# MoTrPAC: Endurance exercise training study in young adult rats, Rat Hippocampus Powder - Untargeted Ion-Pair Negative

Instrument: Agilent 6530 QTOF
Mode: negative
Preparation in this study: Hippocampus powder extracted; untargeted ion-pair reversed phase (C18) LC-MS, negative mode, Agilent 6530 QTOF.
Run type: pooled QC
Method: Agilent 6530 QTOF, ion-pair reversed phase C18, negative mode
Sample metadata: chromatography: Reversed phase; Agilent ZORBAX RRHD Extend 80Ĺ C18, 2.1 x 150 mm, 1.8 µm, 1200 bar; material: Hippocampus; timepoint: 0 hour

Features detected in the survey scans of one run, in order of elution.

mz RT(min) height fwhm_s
811.600 14.77 9.7e2 39
618.298 14.77 9.5e2 24
1074.017 14.77 9.4e2 13
999.253 14.77 8.6e2 13
382.129 14.77 7.3e2 8
829.295 14.78 2.2e3 8
469.029 14.78 1.7e3 19
654.305 14.78 1.6e3 8
1122.997 14.78 1.5e3 14
568.270 14.78 1.4e3 7
651.229 14.78 1.3e3 4
558.296 14.78 1.2e3 25
914.275 14.78 1.1e3 15
732.622 14.78 1.1e3 46
498.308 14.78 1.0e3 8
1196.032 14.78 1.0e3 8
1024.016 14.78 9.9e2 10
579.304 14.78 9.8e2 7
1084.013 14.78 9.5e2 13
1149.032 14.78 8.8e2 4
1060.031 14.78 8.0e2 12
807.619 14.78 8.0e2 12
894.945 14.78 8.0e2 6
637.061 14.78 7.4e2 8
1112.025 14.78 7.1e2 10
1153.034 14.78 6.9e2 8
629.247 14.80 2.3e3 5
727.643 14.80 2.0e3 53
637.358 14.80 1.5e3 10
495.299 14.80 1.4e3 15
659.343 14.80 1.3e3 13
744.320 14.80 1.3e3 13
1092.004 14.80 1.2e3 6
477.952 14.80 8.5e2 16
1169.203 14.80 8.2e2 8
390.001 14.80 7.3e2 12
469.287 14.80 7.0e2 8
492.165 14.82 2.3e3 10
751.075 14.82 1.9e3 12
520.269 14.82 1.8e3 7
836.053 14.82 1.5e3 12
646.325 14.82 1.2e3 19
112.986 14.82 1.0e3 23
574.170 14.82 1.0e3 12
621.393 14.82 1.0e3 16
508.312 14.82 1.0e3 9
399.323 14.82 9.8e2 25
883.620 14.82 9.1e2 22
513.992 14.82 9.1e2 36
1086.018 14.82 9.0e2 13
1106.014 14.82 9.0e2 13
1048.014 14.82 8.5e2 14
1058.004 14.82 7.7e2 13
994.010 14.82 7.4e2 11
1098.246 14.83 2.4e3 10
493.338 14.83 2.2e3 42
386.238 14.83 2.2e3 5
868.563 14.83 1.3e3 17
853.587 14.83 1.0e3 7
760.339 14.83 1.0e3 7
388.179 14.83 9.8e2 10
598.971 14.83 9.0e2 9
1184.229 14.83 8.2e2 7
1126.025 14.83 8.1e2 8
659.146 14.83 7.4e2 5
1100.014 14.83 7.3e2 5
378.157 14.85 2.0e3 5
928.087 14.85 1.6e3 5
810.239 14.85 1.2e3 8
587.374 14.85 9.4e2 8
595.995 14.85 9.0e2 23
1084.226 14.85 8.2e2 17
467.307 14.85 8.0e2 6
980.193 14.85 7.9e2 4
1110.023 14.85 7.6e2 17
450.262 14.85 7.4e2 6
1015.271 14.85 6.8e2 7
489.191 14.87 2.3e3 12
818.502 14.87 1.6e3 7
554.007 14.87 1.1e3 20
508.276 14.87 9.8e2 5
1104.010 14.87 9.5e2 14
752.074 14.87 9.1e2 12
646.292 14.87 8.6e2 16
507.356 14.87 8.4e2 7
1072.019 14.87 7.3e2 5
493.169 14.87 7.1e2 7
570.331 14.88 2.6e3 32
822.612 14.88 2.1e3 31
412.164 14.88 2.1e3 10
1183.223 14.88 2.0e3 10
491.322 14.88 1.6e3 33
132.924 14.88 1.3e3 24
582.121 14.88 1.2e3 10
577.142 14.88 1.2e3 10
1014.471 14.88 1.0e3 13
837.053 14.88 1.0e3 10
640.284 14.88 1.0e3 9
415.352 14.88 1.0e3 11
584.346 14.88 9.5e2 21
565.333 14.88 9.4e2 6
1098.010 14.88 8.5e2 5
592.393 14.88 7.8e2 9
848.452 14.88 7.3e2 7
1013.268 14.90 2.6e3 9
929.295 14.90 1.5e3 10
852.585 14.90 1.2e3 9
1099.247 14.90 1.1e3 9
790.589 14.90 1.0e3 23
903.479 14.90 9.1e2 6
476.334 14.90 7.3e2 6
524.279 14.92 2.6e3 7
892.517 14.92 1.6e3 4
435.212 14.92 1.2e3 5
571.193 14.92 1.0e3 11
557.299 14.92 1.0e3 8
611.368 14.92 7.5e2 6
694.339 14.92 7.2e2 6
1158.010 14.92 6.8e2 7
826.471 14.93 1.4e3 9
799.275 14.93 1.3e3 5
884.254 14.93 1.0e3 6
824.609 14.93 9.6e2 23
895.215 14.93 8.3e2 8
621.301 14.93 7.9e2 9
1162.010 14.93 7.6e2 8
548.322 14.95 2.3e3 7
714.299 14.95 1.8e3 7
755.211 14.95 1.7e3 6
593.370 14.95 9.5e2 5
1192.024 14.95 7.1e2 7
670.232 14.97 2.5e3 6
1038.472 14.97 2.1e3 5
475.329 14.97 1.8e3 27
769.328 14.97 1.7e3 7
1123.450 14.97 1.4e3 10
279.235 14.97 1.3e3 8
840.188 14.97 1.2e3 7
1071.488 14.97 1.1e3 6
474.978 14.97 9.9e2 36
551.032 14.97 9.8e2 26
1180.090 14.97 9.7e2 5
545.283 14.97 9.5e2 9
969.234 14.97 9.2e2 6
925.169 14.97 7.4e2 6
772.300 14.98 1.6e3 8
1043.610 14.98 1.5e3 4
942.104 14.98 1.3e3 4
728.645 14.98 1.1e3 27
766.354 14.98 1.1e3 9
588.333 14.98 1.1e3 8
656.268 14.98 9.1e2 5
1128.587 14.98 8.8e2 5
1010.145 14.98 8.5e2 13
854.303 14.98 8.3e2 8
854.503 15.00 1.3e3 9
541.334 15.00 1.2e3 5
561.255 15.00 1.2e3 8
838.260 15.00 9.4e2 8
510.328 15.00 8.2e2 9
1104.587 15.00 8.1e2 5
882.536 15.02 2.5e3 8
540.332 15.02 1.9e3 10
830.500 15.02 1.6e3 7
967.510 15.02 1.4e3 6
1019.611 15.02 1.3e3 5
630.514 15.02 1.1e3 9
1121.677 15.02 1.0e3 5
503.203 15.02 7.1e2 5
745.326 15.03 2.4e3 7
362.238 15.03 2.1e3 7
748.302 15.03 2.0e3 8
929.495 15.03 1.6e3 9
1028.487 15.03 1.5e3 6
542.299 15.03 1.5e3 8
1097.679 15.03 1.3e3 6
833.277 15.03 1.3e3 7
504.311 15.03 1.2e3 7
495.300 15.03 1.1e3 24
830.302 15.03 1.0e3 27
827.330 15.03 8.7e2 7
1047.486 15.03 8.6e2 11
918.254 15.03 6.9e2 6
421.204 15.05 2.5e3 10
943.509 15.05 2.2e3 7
742.353 15.05 1.4e3 7
1113.467 15.05 1.3e3 5
387.025 15.05 1.3e3 29
1198.441 15.05 1.1e3 6
564.335 15.05 1.0e3 6
390.001 15.05 7.5e2 15
915.281 15.05 7.1e2 5
764.088 15.07 2.1e3 13
1019.020 15.07 1.7e3 16
1103.999 15.07 1.2e3 14
422.207 15.07 1.2e3 9
636.009 15.07 9.2e2 41
565.342 15.07 7.3e2 7
307.195 15.08 1.8e3 7
934.044 15.08 1.6e3 13
526.294 15.08 1.4e3 9
1188.977 15.08 1.2e3 12
526.456 15.08 8.7e2 9
141.017 15.08 7.8e2 6
463.325 15.08 7.7e2 9
850.066 15.08 6.9e2 11
680.363 15.10 2.2e3 8
628.361 15.10 1.7e3 10
716.314 15.10 7.5e2 6
765.341 15.10 7.2e2 8
571.400 15.10 6.8e2 8
607.260 15.12 2.2e3 8
544.282 15.12 2.1e3 32
1076.653 15.12 1.6e3 6
629.240 15.12 1.3e3 8
714.221 15.12 1.3e3 5
387.027 15.12 1.1e3 22
919.506 15.12 8.5e2 17
509.290 15.17 2.3e3 10
559.322 15.17 2.3e3 8
573.422 15.17 2.2e3 9
523.285 15.17 2.2e3 9
849.064 15.17 2.1e3 13
640.336 15.17 8.4e2 9
956.116 15.17 7.7e2 8
399.325 15.18 7.8e2 17
1038.018 15.20 1.8e3 11
953.041 15.20 1.3e3 14
713.350 15.20 1.2e3 6
765.089 15.20 7.5e2 13
401.898 15.22 2.3e3 9
386.195 15.22 2.2e3 5
719.274 15.22 2.1e3 5
383.220 15.22 1.9e3 5
486.876 15.22 1.7e3 12
1059.184 15.22 1.5e3 5
868.061 15.22 1.3e3 10
461.365 15.22 1.3e3 8
692.316 15.22 1.2e3 6
1122.998 15.22 1.1e3 17
801.233 15.22 1.1e3 9
475.327 15.22 1.0e3 12
974.206 15.22 1.0e3 4
777.290 15.22 9.6e2 5
468.197 15.22 9.4e2 7
498.312 15.22 8.7e2 9
886.208 15.22 8.6e2 7
673.367 15.22 8.3e2 6
824.605 15.22 8.0e2 13
595.995 15.22 7.5e2 6
716.255 15.23 2.1e3 4
687.383 15.23 1.9e3 6
668.314 15.23 1.8e3 5
231.944 15.23 1.8e3 22
804.254 15.23 1.7e3 5
469.284 15.23 1.7e3 8
472.004 15.23 1.3e3 43
563.270 15.23 1.0e3 4
889.227 15.23 1.0e3 6
862.268 15.23 1.0e3 5
1056.163 15.23 9.9e2 5
971.189 15.23 9.0e2 5
551.325 15.23 8.9e2 7
467.287 15.23 8.8e2 7
697.430 15.23 8.8e2 5
337.235 15.23 8.7e2 6
1008.221 15.23 6.9e2 5
460.284 15.25 2.6e3 8
760.429 15.25 1.5e3 4
684.409 15.25 1.4e3 5
513.313 15.25 1.2e3 7
491.323 15.25 1.1e3 18
521.306 15.25 9.1e2 4
551.032 15.25 8.8e2 10
1047.121 15.25 8.4e2 6
580.118 15.25 8.1e2 5
947.247 15.25 7.7e2 5
457.400 15.25 7.5e2 9
542.303 15.25 7.3e2 19
481.328 15.27 2.0e3 9
622.235 15.27 1.8e3 7
707.211 15.27 1.7e3 5
796.551 15.27 1.7e3 9
1022.668 15.27 1.4e3 7
792.190 15.27 1.3e3 6
834.532 15.27 1.1e3 7
1041.633 15.27 1.0e3 4
526.202 15.27 1.0e3 8
877.167 15.27 1.0e3 6
566.503 15.27 9.9e2 9
601.364 15.27 8.8e2 5
821.527 15.27 8.8e2 5
1077.659 15.27 8.1e2 7
619.258 15.27 6.9e2 7
854.555 15.28 2.5e3 5
527.408 15.28 2.3e3 5
534.283 15.28 2.0e3 6
447.171 15.28 1.2e3 5
662.395 15.28 1.0e3 6
1117.566 15.28 9.8e2 7
942.508 15.28 9.2e2 8
982.020 15.28 7.4e2 20
1068.189 15.30 2.5e3 17
809.279 15.30 2.3e3 9
312.179 15.30 2.1e3 7
970.130 15.30 1.9e3 3
391.208 15.30 1.8e3 4
806.501 15.30 1.8e3 11
1032.588 15.30 1.8e3 6
804.537 15.30 1.7e3 4
894.256 15.30 1.5e3 12
530.304 15.30 1.4e3 12
1154.168 15.30 1.3e3 12
394.181 15.30 1.2e3 5
141.017 15.30 1.0e3 11
939.531 15.30 9.8e2 8
990.470 15.30 9.1e2 14
727.413 15.30 8.6e2 7
529.174 15.30 7.8e2 8
792.484 15.30 7.2e2 9
905.497 15.30 7.1e2 18
1019.652 15.30 7.1e2 6
353.216 15.30 6.8e2 8
806.305 15.32 2.4e3 11
540.332 15.32 2.1e3 8
1131.679 15.32 2.1e3 6
820.518 15.32 1.9e3 9
309.205 15.32 1.7e3 6
351.221 15.32 1.4e3 4
638.393 15.32 1.2e3 11
583.255 15.32 1.2e3 5
981.440 15.32 1.0e3 19
979.232 15.32 9.8e2 14
495.334 15.32 9.2e2 4
889.511 15.32 8.5e2 8
1129.632 15.32 8.3e2 7
892.486 15.32 7.9e2 6
1004.337 15.32 7.5e2 6
976.256 15.32 7.5e2 5
476.183 15.32 7.2e2 8
321.211 15.33 2.0e3 7
807.509 15.33 2.0e3 8
803.330 15.33 2.0e3 8
528.474 15.33 1.7e3 19
485.282 15.33 1.6e3 7
1045.664 15.33 1.4e3 9
1023.486 15.33 1.3e3 20
600.325 15.33 1.0e3 7
888.307 15.33 9.0e2 9
1152.627 15.33 8.7e2 7
405.225 15.33 7.5e2 5
967.425 15.33 7.4e2 11
281.248 15.35 1.7e3 8
891.282 15.35 1.4e3 10
895.261 15.35 9.2e2 6
989.468 15.35 8.5e2 8
1109.468 15.35 8.0e2 15
800.352 15.35 7.7e2 5
572.318 15.37 2.2e3 9
381.245 15.37 1.0e3 13
891.480 15.37 9.5e2 14
390.312 15.37 9.4e2 21
585.412 15.37 9.2e2 8
1067.653 15.37 8.4e2 7
807.308 15.37 8.1e2 10
1030.352 15.37 7.6e2 12
648.250 15.38 1.9e3 6
733.226 15.38 1.6e3 9
1058.605 15.38 1.4e3 6
1143.581 15.38 1.1e3 8
973.627 15.40 2.3e3 6
1075.695 15.40 1.3e3 6
903.184 15.40 9.7e2 5
556.980 15.40 8.1e2 19
729.386 15.42 1.7e3 6
1189.661 15.42 1.6e3 4
747.341 15.42 1.2e3 8
818.203 15.42 1.2e3 7
750.316 15.42 1.1e3 9
1104.681 15.42 1.0e3 7
529.313 15.42 1.0e3 5
835.294 15.42 7.6e2 6
148.969 15.42 7.6e2 17
1153.628 15.42 7.5e2 8
417.223 15.43 2.3e3 8
529.425 15.43 2.2e3 6
502.200 15.43 1.8e3 5
395.247 15.43 1.7e3 6
833.526 15.43 1.3e3 7
423.173 15.43 1.1e3 8
584.203 15.43 1.0e3 7
552.334 15.43 8.3e2 11
508.148 15.43 7.5e2 7
507.441 15.45 2.3e3 6
420.197 15.45 2.1e3 9
499.227 15.45 1.1e3 7
112.985 15.45 9.2e2 18
576.215 15.45 8.1e2 4
805.628 15.45 7.4e2 13
494.213 15.47 2.4e3 6
